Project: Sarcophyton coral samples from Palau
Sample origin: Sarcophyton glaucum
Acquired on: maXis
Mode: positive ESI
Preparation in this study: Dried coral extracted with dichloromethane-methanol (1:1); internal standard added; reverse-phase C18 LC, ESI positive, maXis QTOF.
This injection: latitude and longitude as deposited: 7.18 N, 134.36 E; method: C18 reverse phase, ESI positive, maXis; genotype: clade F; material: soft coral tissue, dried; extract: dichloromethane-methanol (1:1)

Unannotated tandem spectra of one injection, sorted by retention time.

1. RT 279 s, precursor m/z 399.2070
{"mz_values": [105.0390, 131.0586, 133.0744, 145.0764, 147.0901, 337.1674, 339.1834, 340.1861, 341.1954, 355.1473, 373.1578, 391.1720, 397.1900, 399.2068],
 "intensity_values": [3.4, 2.9, 2.6, 3.9, 3.2, 3.7, 62.8, 12.9, 4.4, 3.3, 2.9, 3.0, 7.0, 100.0]}

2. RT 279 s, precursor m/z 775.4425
{"mz_values": [339.1834, 340.1871, 397.1916, 398.1951, 399.2074, 400.2108, 401.2148],
 "intensity_values": [10.4, 2.1, 11.0, 3.0, 100.0, 25.7, 4.5]}

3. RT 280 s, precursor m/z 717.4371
{"mz_values": [299.1887, 339.1835, 340.1876, 341.1993, 342.2025, 343.2117, 355.1790, 383.1758, 385.2270, 397.1919, 398.1949, 399.2073, 400.2111, 401.2176],
 "intensity_values": [5.1, 25.6, 6.0, 100.0, 23.5, 7.7, 6.6, 5.6, 4.2, 24.0, 6.0, 62.0, 15.1, 3.5]}

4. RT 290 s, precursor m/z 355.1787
{"mz_values": [109.0696, 119.0563, 121.0726, 131.0564, 133.0741, 143.0584, 155.0595, 157.0773, 159.0923, 169.0778, 173.1102, 197.1118, 251.1620, 355.1786],
 "intensity_values": [2.0, 1.9, 1.8, 1.7, 2.5, 2.9, 2.0, 2.0, 2.8, 2.5, 2.3, 3.2, 1.7, 100.0]}

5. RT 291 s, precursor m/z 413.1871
{"mz_values": [119.0573, 157.0766, 159.0929, 185.1119, 211.1287, 253.1791, 309.1713, 335.1503, 353.1633, 354.1667, 355.1751, 379.3272, 397.3391, 413.1869],
 "intensity_values": [1.9, 1.9, 3.1, 1.8, 2.3, 1.6, 2.7, 2.5, 68.8, 13.3, 4.5, 2.1, 3.3, 100.0]}

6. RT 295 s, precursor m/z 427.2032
{"mz_values": [107.0542, 119.0583, 145.0755, 197.1118, 203.0851, 211.1294, 239.1261, 239.1630, 267.1597, 323.1858, 367.1798, 368.1824, 369.1894, 427.2032],
 "intensity_values": [2.1, 2.4, 2.1, 2.7, 3.4, 2.7, 2.1, 2.6, 2.1, 2.3, 100.0, 22.1, 5.6, 68.5]}

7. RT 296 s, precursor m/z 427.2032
{"mz_values": [107.0551, 143.0596, 147.0914, 157.0776, 159.0922, 171.0933, 173.1094, 203.0850, 329.2258, 367.1797, 368.1825, 369.1912, 371.2101, 427.2031],
 "intensity_values": [3.2, 3.4, 3.9, 4.7, 3.2, 3.7, 3.2, 3.2, 3.4, 100.0, 20.8, 8.3, 10.6, 64.6]}

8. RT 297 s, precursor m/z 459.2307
{"mz_values": [104.0770, 213.1444, 339.1824, 340.1859, 390.2913, 392.3000, 397.1922, 399.2092, 400.2119, 401.2213, 456.2926, 457.2115, 457.2489, 459.2310],
 "intensity_values": [14.1, 11.0, 90.9, 29.2, 15.8, 15.9, 17.7, 100.0, 27.4, 10.7, 22.4, 17.5, 12.8, 81.3]}

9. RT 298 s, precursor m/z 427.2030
{"mz_values": [109.0717, 119.0566, 121.0729, 145.0766, 163.0883, 191.1222, 201.1070, 219.1198, 287.1882, 329.2256, 367.1791, 368.1808, 369.1898, 427.2032],
 "intensity_values": [4.5, 4.8, 6.5, 5.4, 5.5, 9.9, 4.4, 10.1, 4.8, 5.7, 100.0, 19.8, 6.7, 60.8]}

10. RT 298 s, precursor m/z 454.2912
{"mz_values": [108.0250, 121.0341, 152.0435, 233.1714, 290.2462, 306.2297, 319.2509, 320.2528, 374.2938, 390.2909, 391.2939, 392.3006, 439.2675, 454.2908],
 "intensity_values": [3.3, 4.9, 7.1, 3.4, 2.8, 2.2, 9.0, 2.3, 12.7, 100.0, 27.8, 7.5, 4.1, 62.8]}

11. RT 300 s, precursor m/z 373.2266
{"mz_values": [93.0369, 95.0538, 117.0408, 119.0568, 133.0730, 143.0613, 145.0763, 157.0788, 159.0948, 161.0732, 195.0939, 253.1775, 371.2098, 373.2267],
 "intensity_values": [2.6, 1.7, 2.3, 2.7, 1.8, 1.5, 2.3, 2.4, 1.7, 2.2, 1.7, 2.0, 23.1, 100.0]}

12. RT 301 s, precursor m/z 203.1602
{"mz_values": [79.0188, 81.0349, 91.0212, 93.0370, 95.0532, 105.0393, 107.0549, 109.0710, 119.0570, 121.0727, 133.0744, 147.0920, 161.1090, 203.1596],
 "intensity_values": [20.4, 21.3, 34.8, 25.5, 37.5, 91.7, 46.0, 30.8, 58.9, 20.5, 32.2, 100.0, 17.0, 26.7]}

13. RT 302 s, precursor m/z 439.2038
{"mz_values": [157.0772, 171.0941, 183.0960, 195.0970, 209.1143, 251.1651, 319.1563, 377.2003, 378.2046, 379.1798, 380.1828, 381.1895, 437.2220, 439.2036],
 "intensity_values": [5.5, 4.7, 5.3, 4.8, 5.3, 5.6, 9.7, 14.7, 4.8, 100.0, 25.5, 5.3, 8.7, 51.3]}

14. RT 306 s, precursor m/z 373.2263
{"mz_values": [105.0383, 107.0550, 119.0584, 133.0749, 145.0746, 155.0616, 157.0734, 193.0976, 203.0472, 277.1269, 355.1792, 357.1939, 371.2093, 373.2270],
 "intensity_values": [4.8, 5.5, 4.2, 3.8, 3.8, 3.8, 4.2, 4.8, 15.0, 15.4, 10.1, 6.4, 37.1, 100.0]}

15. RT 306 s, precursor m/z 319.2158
{"mz_values": [93.0377, 105.0391, 107.0554, 119.0572, 131.0582, 133.0748, 143.0601, 145.0747, 147.0912, 157.0775, 159.0928, 171.0944, 185.1117, 301.2038],
 "intensity_values": [59.4, 95.0, 75.8, 83.0, 82.7, 100.0, 99.5, 89.5, 80.9, 64.7, 79.5, 65.8, 59.0, 73.3]}

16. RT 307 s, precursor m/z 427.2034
{"mz_values": [119.0559, 203.0847, 239.1633, 267.1591, 295.1563, 367.1793, 368.1820, 369.1902, 385.1905, 427.2032],
 "intensity_values": [2.1, 3.9, 2.7, 2.6, 2.6, 100.0, 18.9, 3.2, 4.2, 68.0]}

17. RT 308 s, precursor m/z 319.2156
{"mz_values": [105.0390, 107.0552, 119.0565, 131.0583, 133.0740, 143.0599, 145.0753, 147.0914, 157.0769, 159.0926, 161.0736, 163.0887, 171.0938, 173.1102],
 "intensity_values": [92.1, 80.8, 97.7, 83.4, 92.4, 79.2, 100.0, 88.0, 91.7, 61.7, 58.2, 58.9, 63.4, 84.5]}

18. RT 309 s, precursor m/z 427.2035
{"mz_values": [145.0763, 157.0771, 183.0851, 197.1138, 203.0854, 239.1655, 285.1746, 295.1581, 367.1789, 368.1842, 369.1908, 383.2139, 385.1905, 427.2029],
 "intensity_values": [3.2, 3.6, 3.4, 2.7, 3.0, 4.8, 2.7, 4.1, 100.0, 20.1, 6.3, 5.5, 5.6, 69.0]}

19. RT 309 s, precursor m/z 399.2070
{"mz_values": [109.0708, 115.0555, 121.0726, 145.0758, 175.1285, 197.1137, 337.1643, 339.1833, 340.1853, 341.1989, 355.2130, 357.1936, 397.1936, 399.2071],
 "intensity_values": [0.7, 0.7, 0.9, 0.9, 0.6, 0.7, 1.0, 17.3, 2.4, 1.5, 1.2, 0.6, 3.1, 100.0]}

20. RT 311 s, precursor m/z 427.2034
{"mz_values": [203.0849, 239.1643, 335.1533, 367.1796, 368.1830, 369.1861, 395.1765, 427.2036],
 "intensity_values": [2.9, 2.3, 4.7, 100.0, 21.4, 3.2, 2.2, 52.4]}

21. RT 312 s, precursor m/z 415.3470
{"mz_values": [70.0284, 97.0441, 113.0420, 115.0573, 116.0415, 133.0715, 141.0405, 158.0576, 361.3120, 379.3238, 380.3115, 397.3353, 398.3202, 415.3463],
 "intensity_values": [18.9, 3.8, 3.6, 100.0, 32.9, 7.4, 4.5, 5.9, 4.6, 8.9, 7.9, 5.2, 6.1, 4.5]}

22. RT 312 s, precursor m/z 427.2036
{"mz_values": [183.0961, 203.0863, 239.1617, 267.1603, 335.1495, 367.1794, 368.1834, 369.1878, 385.1920, 427.2034],
 "intensity_values": [2.2, 4.2, 3.2, 2.4, 2.2, 100.0, 22.3, 4.5, 2.4, 89.8]}

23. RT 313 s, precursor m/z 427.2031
{"mz_values": [239.1629, 367.1792, 368.1831, 369.1871, 385.1913, 427.2031],
 "intensity_values": [2.4, 91.7, 20.5, 3.5, 2.9, 100.0]}

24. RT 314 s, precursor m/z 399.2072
{"mz_values": [105.0409, 119.0561, 147.0562, 169.0773, 171.0937, 175.0534, 337.1670, 338.1727, 339.1829, 340.1868, 341.1965, 359.2453, 397.1932, 399.2069],
 "intensity_values": [0.9, 1.5, 1.2, 0.9, 1.0, 1.8, 10.4, 3.0, 17.1, 3.9, 2.1, 0.9, 2.1, 100.0]}

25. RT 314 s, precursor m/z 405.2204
{"mz_values": [131.0580, 133.0741, 145.0751, 149.0704, 157.0769, 169.0783, 183.0956, 185.1110, 197.1131, 239.1626, 267.1598, 285.1720, 295.1560, 313.1681],
 "intensity_values": [47.6, 38.9, 32.9, 42.7, 37.3, 40.2, 75.0, 41.6, 59.3, 100.0, 77.9, 51.1, 78.0, 55.6]}

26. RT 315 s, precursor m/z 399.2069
{"mz_values": [107.0550, 117.0411, 119.0566, 135.0541, 143.0602, 159.0930, 163.0520, 175.0531, 337.1671, 338.1707, 339.1802, 341.1984, 397.1902, 399.2071],
 "intensity_values": [3.6, 4.1, 5.4, 6.5, 2.0, 2.2, 4.6, 2.4, 47.8, 11.0, 7.0, 2.5, 2.3, 100.0]}

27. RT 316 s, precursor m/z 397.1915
{"mz_values": [91.0213, 107.0549, 117.0407, 119.0566, 131.0582, 133.0747, 135.0536, 157.0781, 159.0933, 163.0519, 337.1673, 338.1705, 339.1784, 397.1920],
 "intensity_values": [5.0, 8.1, 6.5, 10.7, 3.6, 4.8, 12.1, 3.7, 4.0, 8.7, 100.0, 18.4, 6.4, 7.1]}

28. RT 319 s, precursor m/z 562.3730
{"mz_values": [86.0619, 104.0762, 105.0798, 132.0750, 133.0786, 178.0862, 562.3730],
 "intensity_values": [1.6, 57.8, 4.7, 21.9, 2.1, 7.7, 100.0]}

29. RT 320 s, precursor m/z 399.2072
{"mz_values": [107.0551, 109.0691, 133.0730, 135.0506, 159.0935, 169.0780, 337.1671, 338.1686, 339.1834, 340.1865, 341.1954, 397.1901, 397.2332, 399.2073],
 "intensity_values": [1.0, 1.0, 1.0, 1.1, 1.0, 1.0, 5.8, 1.2, 23.8, 4.3, 1.9, 9.7, 0.9, 100.0]}

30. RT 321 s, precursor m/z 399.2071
{"mz_values": [337.1664, 339.1833, 340.1860, 341.1924, 357.1953, 397.1913, 399.2072],
 "intensity_values": [1.3, 24.4, 4.0, 0.9, 0.6, 2.8, 100.0]}

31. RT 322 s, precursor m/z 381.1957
{"mz_values": [119.0556, 121.0731, 131.0577, 143.0598, 145.0748, 147.0913, 157.0765, 159.0920, 160.0966, 185.1113, 197.1128, 211.1299, 213.1458, 381.1953],
 "intensity_values": [15.3, 18.0, 18.3, 16.2, 17.0, 16.0, 16.2, 20.6, 13.3, 12.9, 13.4, 14.9, 13.2, 100.0]}

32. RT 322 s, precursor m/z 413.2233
{"mz_values": [105.0390, 119.0571, 131.0589, 133.0746, 143.0591, 145.0752, 157.0776, 159.0942, 183.0966, 197.1127, 352.3128, 353.1990, 354.2047, 413.2232],
 "intensity_values": [16.5, 12.6, 15.0, 11.9, 14.3, 23.3, 12.5, 17.3, 11.6, 18.8, 11.9, 66.9, 16.1, 100.0]}

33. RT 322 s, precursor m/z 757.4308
{"mz_values": [339.1852, 380.2329, 381.1956, 382.1987, 383.2115, 384.2164, 385.2271, 396.1993, 396.7009, 397.1958, 399.2074, 400.2106, 401.2156],
 "intensity_values": [3.1, 2.0, 30.4, 6.5, 10.7, 2.4, 14.8, 6.5, 3.6, 2.0, 100.0, 24.0, 4.0]}

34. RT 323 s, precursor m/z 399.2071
{"mz_values": [109.0714, 121.0734, 339.1830, 340.1865, 341.1893, 355.1491, 357.1955, 399.2072],
 "intensity_values": [0.6, 0.9, 25.7, 5.1, 0.7, 0.5, 0.6, 100.0]}

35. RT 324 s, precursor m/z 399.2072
{"mz_values": [107.0554, 119.0561, 131.0588, 143.0600, 147.0903, 159.0933, 173.1106, 336.3143, 337.1656, 339.1830, 340.1873, 341.1932, 357.1952, 399.2071],
 "intensity_values": [0.6, 0.7, 0.6, 0.7, 0.6, 0.6, 0.6, 0.6, 0.6, 26.8, 5.5, 1.1, 0.6, 100.0]}

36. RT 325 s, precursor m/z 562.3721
{"mz_values": [86.0626, 104.0760, 105.0793, 132.0748, 133.0777, 562.3725],
 "intensity_values": [1.2, 55.0, 3.2, 18.8, 1.4, 100.0]}

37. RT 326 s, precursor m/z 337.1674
{"mz_values": [105.0399, 131.0601, 133.0744, 135.0890, 143.0611, 145.0755, 337.1669],
 "intensity_values": [0.6, 0.6, 1.8, 0.6, 0.6, 0.5, 100.0]}

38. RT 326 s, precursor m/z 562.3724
{"mz_values": [86.0632, 104.0761, 105.0795, 132.0746, 133.0778, 562.3718],
 "intensity_values": [1.5, 59.2, 3.8, 20.0, 1.6, 100.0]}

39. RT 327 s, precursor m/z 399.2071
{"mz_values": [119.0573, 131.0574, 133.0734, 147.0886, 159.0928, 169.0785, 327.1575, 337.1683, 338.1698, 339.1833, 340.1862, 341.1931, 397.1919, 399.2072],
 "intensity_values": [0.9, 0.8, 0.8, 0.6, 1.0, 0.7, 0.7, 1.8, 1.1, 15.9, 3.0, 1.5, 5.6, 100.0]}

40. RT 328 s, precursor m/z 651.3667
{"mz_values": [149.0725, 281.1776, 327.2195, 337.1674, 338.1713, 339.1824, 340.1880, 341.1980, 345.2304, 611.4081, 637.3827],
 "intensity_values": [2.5, 2.2, 2.4, 100.0, 20.4, 32.0, 3.5, 3.6, 5.4, 9.8, 3.0]}

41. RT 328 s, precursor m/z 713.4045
{"mz_values": [337.1670, 339.1821, 355.1781, 356.1831, 369.1945, 397.1915, 399.2074, 400.2101, 401.2167, 403.2387, 517.2541, 671.3657, 683.3551, 713.4045],
 "intensity_values": [15.9, 9.0, 13.7, 5.2, 8.0, 6.0, 100.0, 23.7, 4.9, 7.0, 10.3, 6.4, 7.9, 10.9]}

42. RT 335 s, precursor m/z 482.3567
{"mz_values": [86.0625, 104.0761, 105.0796, 124.9719, 166.0395, 184.0523, 185.0558, 482.3568],
 "intensity_values": [14.3, 100.0, 6.9, 26.5, 4.3, 88.9, 6.3, 53.5]}

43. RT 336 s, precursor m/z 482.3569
{"mz_values": [86.0622, 102.0599, 104.0761, 105.0790, 124.9717, 166.0392, 180.0779, 184.0522, 185.0556, 189.0822, 341.1674, 420.3035, 424.2797, 482.3572],
 "intensity_values": [12.2, 3.6, 100.0, 6.1, 25.8, 5.7, 4.5, 94.0, 4.3, 11.9, 3.2, 6.0, 6.6, 47.2]}

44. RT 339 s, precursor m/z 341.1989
{"mz_values": [114.0605, 198.2038, 240.2528, 282.2661, 299.2910, 339.1830, 341.1985],
 "intensity_values": [2.6, 2.4, 12.7, 5.9, 6.6, 100.0, 90.0]}

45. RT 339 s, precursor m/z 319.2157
{"mz_values": [105.0388, 107.0553, 119.0566, 131.0583, 133.0745, 143.0594, 145.0759, 147.0917, 157.0771, 159.0929, 161.0728, 175.0892, 197.1123, 317.2000],
 "intensity_values": [76.8, 66.9, 76.9, 82.8, 89.9, 80.1, 100.0, 68.9, 88.6, 77.8, 72.1, 72.2, 62.9, 77.9]}

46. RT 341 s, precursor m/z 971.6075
{"mz_values": [339.1842, 340.1886, 655.3981, 656.4012, 657.4064, 658.4143],
 "intensity_values": [15.2, 3.1, 100.0, 44.9, 13.0, 3.3]}

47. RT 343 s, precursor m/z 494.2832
{"mz_values": [104.0763, 105.0789, 132.0749, 133.0769, 336.1742, 345.1789, 373.1591, 374.2971, 391.1705, 432.3026, 434.3194, 438.2960, 491.3733, 492.3770],
 "intensity_values": [24.3, 5.1, 6.5, 3.9, 5.5, 3.4, 3.3, 3.1, 3.0, 4.7, 7.2, 10.4, 100.0, 32.7]}

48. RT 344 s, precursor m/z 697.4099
{"mz_values": [321.1725, 339.1833, 340.1868, 341.1962, 381.1959, 382.1995],
 "intensity_values": [3.2, 100.0, 23.3, 6.8, 13.4, 3.4]}

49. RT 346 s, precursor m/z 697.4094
{"mz_values": [321.1716, 339.1835, 340.1873, 341.1965, 343.2147, 381.1962, 382.1992],
 "intensity_values": [6.5, 100.0, 22.0, 7.5, 4.9, 28.0, 6.6]}

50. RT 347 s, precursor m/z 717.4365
{"mz_values": [147.0918, 253.1802, 281.1771, 299.1886, 300.1924, 321.1718, 357.1950, 358.1984, 359.2097, 381.1962, 382.1995, 399.2079, 715.4201, 717.4284],
 "intensity_values": [2.8, 9.5, 4.8, 13.0, 2.7, 4.1, 100.0, 24.1, 8.5, 19.2, 4.8, 4.9, 21.9, 2.9]}

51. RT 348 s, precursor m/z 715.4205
{"mz_values": [253.1809, 299.1890, 339.1843, 355.1790, 355.2144, 357.1951, 358.1986, 359.2109, 381.1957, 399.2069, 400.2116, 655.3978, 713.4028, 715.4199],
 "intensity_values": [7.3, 9.0, 6.0, 7.4, 4.4, 49.9, 10.7, 5.2, 9.4, 23.9, 5.6, 6.1, 5.3, 100.0]}

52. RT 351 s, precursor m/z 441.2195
{"mz_values": [119.0571, 135.0901, 147.0916, 321.1717, 322.1740, 381.1956, 382.1991, 383.2015, 441.2170],
 "intensity_values": [2.4, 2.5, 2.8, 14.7, 3.5, 100.0, 23.7, 3.4, 3.1]}

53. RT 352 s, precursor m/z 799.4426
{"mz_values": [184.0519, 321.1711, 381.1963, 382.1999, 383.2053, 441.2194, 442.2231, 443.2280],
 "intensity_values": [2.1, 4.3, 100.0, 23.4, 3.6, 55.4, 16.3, 2.1]}

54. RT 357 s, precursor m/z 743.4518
{"mz_values": [323.1877, 324.1913, 381.1964, 383.2118, 384.2153, 385.2189],
 "intensity_values": [19.9, 4.5, 4.6, 100.0, 26.2, 4.2]}

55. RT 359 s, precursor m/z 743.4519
{"mz_values": [323.1876, 324.1909, 381.1961, 383.2116, 384.2153, 385.2189],
 "intensity_values": [20.4, 4.9, 4.6, 100.0, 26.5, 4.0]}

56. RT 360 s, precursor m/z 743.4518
{"mz_values": [323.1876, 324.1909, 383.2117, 384.2148, 385.2182],
 "intensity_values": [23.7, 5.5, 100.0, 27.3, 3.8]}

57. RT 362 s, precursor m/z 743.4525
{"mz_values": [323.1877, 324.1911, 381.1957, 383.2118, 384.2154, 385.2193],
 "intensity_values": [23.9, 5.0, 2.5, 100.0, 26.5, 3.9]}

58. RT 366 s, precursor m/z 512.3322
{"mz_values": [71.0487, 75.0083, 85.0676, 88.0059, 98.9523, 106.0192, 154.9861, 172.9987, 185.9959, 327.3151, 328.3187, 402.2565, 407.2856, 425.2965],
 "intensity_values": [7.8, 19.8, 18.4, 50.1, 100.0, 31.9, 68.3, 40.3, 12.7, 34.4, 7.5, 20.1, 11.4, 27.2]}

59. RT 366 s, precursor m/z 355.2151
{"mz_values": [105.0386, 119.0582, 121.0723, 131.0582, 133.0750, 145.0752, 147.0912, 157.0782, 161.0693, 171.0926, 183.0966, 225.1097, 353.1991, 355.2155],
 "intensity_values": [1.1, 1.0, 0.6, 0.9, 0.7, 1.0, 1.0, 1.0, 0.7, 0.6, 1.0, 1.1, 17.2, 100.0]}

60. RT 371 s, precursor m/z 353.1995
{"mz_values": [105.0371, 107.0555, 131.0584, 133.0748, 145.0757, 159.0931, 171.0949, 173.1110, 183.0961, 194.0765, 195.0822, 199.1268, 213.1447, 353.1994],
 "intensity_values": [1.3, 1.7, 1.5, 1.1, 1.3, 1.7, 1.2, 1.1, 1.3, 1.1, 1.2, 1.1, 1.5, 100.0]}

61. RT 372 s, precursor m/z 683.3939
{"mz_values": [353.1996, 354.2035, 355.2115, 367.1798, 665.3825, 683.3932],
 "intensity_values": [100.0, 24.0, 4.7, 3.9, 2.6, 36.4]}

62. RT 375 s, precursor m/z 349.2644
{"mz_values": [109.0349, 119.0568, 123.0522, 124.0558, 133.0739, 135.0535, 137.0697, 147.0916, 179.1216, 180.1248, 293.1988, 294.2016, 331.2535, 349.2643],
 "intensity_values": [11.8, 7.8, 100.0, 6.8, 8.3, 10.7, 8.6, 7.9, 85.7, 9.4, 91.9, 15.2, 8.5, 91.1]}

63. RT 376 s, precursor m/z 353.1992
{"mz_values": [81.0356, 105.0403, 119.0567, 121.0717, 123.0516, 131.0587, 133.0750, 145.0783, 180.1255, 183.0897, 227.0822, 295.2101, 344.1812, 353.1994],
 "intensity_values": [3.2, 2.9, 2.2, 2.5, 2.9, 2.7, 5.0, 4.2, 2.2, 2.4, 2.4, 3.1, 2.3, 100.0]}

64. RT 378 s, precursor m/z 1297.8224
{"mz_values": [567.3817, 585.3934, 586.3947, 587.4045, 595.3785, 596.3807, 603.4042, 613.3886, 614.3918, 615.3954, 631.3991, 632.4025, 633.4058, 655.3962],
 "intensity_values": [7.2, 17.5, 7.3, 3.7, 10.4, 4.8, 7.1, 46.0, 20.2, 4.7, 100.0, 43.0, 10.0, 3.9]}

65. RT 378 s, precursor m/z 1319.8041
{"mz_values": [668.3847, 668.8846, 669.3802, 670.3832, 671.3935, 672.3966, 673.4025, 674.4080],
 "intensity_values": [4.2, 3.0, 7.0, 3.1, 100.0, 43.2, 14.7, 3.2]}

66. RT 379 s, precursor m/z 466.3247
{"mz_values": [154.9865, 294.3031, 295.3069, 312.3148, 313.3181, 392.2856, 448.3137, 464.2317, 466.3249],
 "intensity_values": [4.7, 100.0, 24.7, 24.2, 6.8, 6.4, 5.8, 2.0, 8.0]}

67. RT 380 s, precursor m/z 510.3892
{"mz_values": [86.0630, 104.0761, 105.0796, 124.9720, 166.0400, 184.0523, 185.0558, 510.3889],
 "intensity_values": [9.4, 100.0, 6.0, 19.7, 2.9, 78.9, 4.6, 79.1]}

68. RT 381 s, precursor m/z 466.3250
{"mz_values": [154.9870, 294.3035, 295.3076, 296.3115, 312.3141, 313.3167, 392.2843, 393.2874, 427.2611, 448.3190, 449.3199, 463.2383, 464.2337, 466.3260],
 "intensity_values": [4.8, 100.0, 21.0, 2.4, 18.6, 6.7, 5.9, 2.4, 3.0, 5.2, 3.5, 18.9, 40.2, 10.2]}

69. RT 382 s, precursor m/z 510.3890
{"mz_values": [86.0626, 104.0760, 105.0793, 124.9720, 166.0397, 184.0522, 185.0551, 510.3891],
 "intensity_values": [12.6, 100.0, 7.1, 21.2, 3.4, 78.3, 5.1, 56.9]}

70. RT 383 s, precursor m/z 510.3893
{"mz_values": [86.0627, 104.0761, 105.0795, 124.9717, 166.0397, 184.0524, 185.0564, 508.3732, 510.3891],
 "intensity_values": [12.4, 100.0, 5.5, 22.9, 4.4, 74.9, 5.3, 2.8, 58.3]}

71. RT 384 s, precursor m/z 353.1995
{"mz_values": [143.0611, 145.0762, 147.0904, 155.0608, 169.0786, 173.1089, 194.0771, 195.0840, 203.0856, 204.0898, 315.1560, 333.1620, 351.1844, 353.1991],
 "intensity_values": [0.8, 1.2, 0.9, 0.9, 1.0, 1.4, 1.1, 1.2, 1.1, 1.0, 1.7, 0.8, 1.6, 100.0]}

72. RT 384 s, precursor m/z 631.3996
{"mz_values": [121.0718, 133.0742, 135.0905, 147.0921, 149.0705, 159.0944, 173.1103, 281.1773, 299.1886, 569.3953, 587.4102, 597.3956, 615.4053, 631.3988],
 "intensity_values": [66.7, 72.4, 72.5, 100.0, 61.1, 63.2, 56.5, 61.3, 94.4, 89.3, 55.6, 58.0, 85.8, 86.4]}

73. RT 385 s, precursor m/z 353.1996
{"mz_values": [95.0532, 105.0399, 107.0541, 119.0565, 123.0882, 131.0556, 157.0753, 159.0918, 179.1228, 187.0683, 195.0624, 203.0851, 205.0377, 353.1996],
 "intensity_values": [1.3, 1.7, 1.5, 1.5, 1.1, 1.4, 1.2, 1.4, 1.7, 1.1, 1.1, 1.2, 1.2, 100.0]}

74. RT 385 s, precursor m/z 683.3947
{"mz_values": [339.1840, 340.1869, 353.1994, 354.2037, 355.1817, 355.2154, 367.1798, 368.1847, 369.1930, 639.4031, 655.3979, 665.3825, 666.3865, 683.3932],
 "intensity_values": [3.7, 1.0, 7.7, 1.8, 0.6, 1.0, 10.1, 2.5, 0.9, 0.7, 0.7, 1.2, 0.6, 100.0]}

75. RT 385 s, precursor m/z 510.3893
{"mz_values": [86.0624, 102.0604, 104.0761, 105.0791, 124.9713, 166.0397, 181.0047, 184.0525, 185.0557, 203.0815, 508.3718, 510.3891],
 "intensity_values": [12.2, 3.0, 100.0, 8.0, 16.3, 4.5, 2.5, 79.4, 5.3, 2.1, 3.5, 65.9]}

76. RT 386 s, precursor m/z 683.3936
{"mz_values": [339.1835, 340.1879, 353.1995, 354.2035, 367.1801, 368.1830, 380.2253, 639.4036, 655.3995, 665.3828, 666.3854, 683.3937],
 "intensity_values": [3.7, 0.9, 4.2, 1.0, 8.6, 2.1, 0.5, 0.8, 0.7, 1.4, 0.7, 100.0]}

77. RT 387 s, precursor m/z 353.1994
{"mz_values": [107.0541, 133.0764, 143.0597, 145.0766, 149.0696, 159.0921, 177.1039, 194.0771, 195.0941, 203.0820, 310.3302, 351.1733, 353.1993],
 "intensity_values": [0.5, 0.6, 0.6, 0.5, 0.6, 0.8, 0.6, 0.7, 0.5, 0.7, 0.5, 0.7, 100.0]}

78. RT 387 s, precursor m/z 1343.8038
{"mz_values": [683.3935, 684.3969, 685.4000],
 "intensity_values": [100.0, 44.2, 11.4]}

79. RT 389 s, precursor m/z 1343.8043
{"mz_values": [671.3932, 683.3934, 684.3970, 685.4011],
 "intensity_values": [2.6, 100.0, 44.2, 11.3]}

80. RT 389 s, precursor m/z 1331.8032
{"mz_values": [671.3928, 672.3962, 673.4000, 683.3929, 684.3966, 685.3994],
 "intensity_values": [32.1, 12.5, 3.9, 100.0, 43.0, 10.4]}

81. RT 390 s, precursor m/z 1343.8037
{"mz_values": [683.3936, 684.3967, 685.4001],
 "intensity_values": [100.0, 43.8, 11.1]}

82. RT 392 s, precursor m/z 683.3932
{"mz_values": [339.1834, 340.1866, 353.1998, 354.2032, 355.2152, 356.2204, 367.1803, 368.1827, 369.1937, 639.4000, 655.3994, 665.3842, 681.3747, 683.3936],
 "intensity_values": [5.7, 1.2, 2.3, 0.7, 16.8, 1.8, 16.8, 3.7, 1.8, 0.7, 1.1, 1.3, 0.6, 100.0]}

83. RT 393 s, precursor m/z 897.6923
{"mz_values": [75.0080, 85.0671, 93.0219, 113.1037, 127.1202, 133.0235, 141.1385, 299.2825, 317.2944, 318.2976, 319.3020, 395.3091, 471.3269],
 "intensity_values": [6.0, 2.7, 24.3, 2.2, 2.6, 3.3, 2.9, 5.5, 100.0, 21.6, 2.7, 4.0, 3.2]}

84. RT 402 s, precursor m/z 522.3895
{"mz_values": [86.0626, 104.0758, 105.0797, 124.9717, 166.0400, 181.0043, 182.0087, 184.0522, 185.0556, 199.0173, 224.0866, 240.0833, 241.0851, 522.3890],
 "intensity_values": [18.7, 76.7, 4.8, 36.2, 6.4, 28.1, 2.4, 100.0, 6.9, 2.4, 2.5, 33.2, 3.2, 98.4]}

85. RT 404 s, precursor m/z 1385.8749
{"mz_values": [551.3869, 569.3985, 570.4016, 571.4127, 587.4097, 597.3932, 598.3973, 615.4048, 616.4083, 657.4156, 658.4205, 675.4268, 676.4310, 715.4199],
 "intensity_values": [14.9, 32.3, 14.7, 16.3, 13.8, 45.3, 19.9, 100.0, 40.0, 40.2, 17.4, 85.5, 35.9, 18.5]}

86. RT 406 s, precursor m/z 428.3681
{"mz_values": [84.9943, 85.9983, 105.0394, 109.0704, 144.0767, 145.0807, 147.0930, 159.0938, 267.2524, 369.2320, 369.2917, 370.2356, 370.2899, 428.3675],
 "intensity_values": [100.0, 4.6, 2.1, 3.7, 16.7, 2.2, 3.0, 3.3, 3.9, 8.1, 22.3, 3.2, 3.5, 95.6]}

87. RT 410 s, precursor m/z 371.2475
{"mz_values": [93.0361, 105.0404, 107.0548, 109.0701, 119.0550, 121.0722, 147.0922, 149.1080, 159.0936, 309.2085, 311.2228, 312.2260, 369.2307, 371.2488],
 "intensity_values": [6.2, 6.9, 9.7, 6.7, 5.9, 5.8, 5.9, 8.8, 6.1, 6.8, 100.0, 19.6, 12.1, 7.4]}

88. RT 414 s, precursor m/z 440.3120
{"mz_values": [84.9945, 124.0100, 125.0146, 149.0553, 152.0434, 159.0963, 222.1269, 360.3174, 361.3151, 376.3103, 377.3138, 383.3054, 425.2887, 440.3116],
 "intensity_values": [4.0, 1.6, 1.5, 1.5, 8.0, 1.4, 1.5, 4.3, 1.4, 16.9, 3.6, 2.2, 2.5, 100.0]}

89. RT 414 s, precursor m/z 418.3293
{"mz_values": [90.0034, 108.0178, 126.0639, 133.9988, 336.3156, 337.3200, 354.2160, 354.3267, 355.3317, 356.3324],
 "intensity_values": [4.1, 18.4, 2.3, 2.6, 59.7, 14.8, 7.0, 100.0, 25.7, 3.4]}

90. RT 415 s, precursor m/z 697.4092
{"mz_values": [321.1716, 339.1826, 340.1877, 341.1937, 355.1813, 381.1967, 382.2000, 383.2077, 593.3923, 637.3873, 638.3914, 639.3973, 695.3982, 697.4093],
 "intensity_values": [8.9, 38.6, 8.8, 4.6, 2.7, 43.8, 12.6, 3.1, 3.1, 22.3, 10.6, 5.8, 4.0, 100.0]}

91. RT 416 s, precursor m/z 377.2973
{"mz_values": [109.0346, 123.0523, 179.1215, 180.1250, 193.1387, 359.2872, 377.2968],
 "intensity_values": [3.8, 7.5, 100.0, 11.7, 2.9, 3.0, 28.8]}
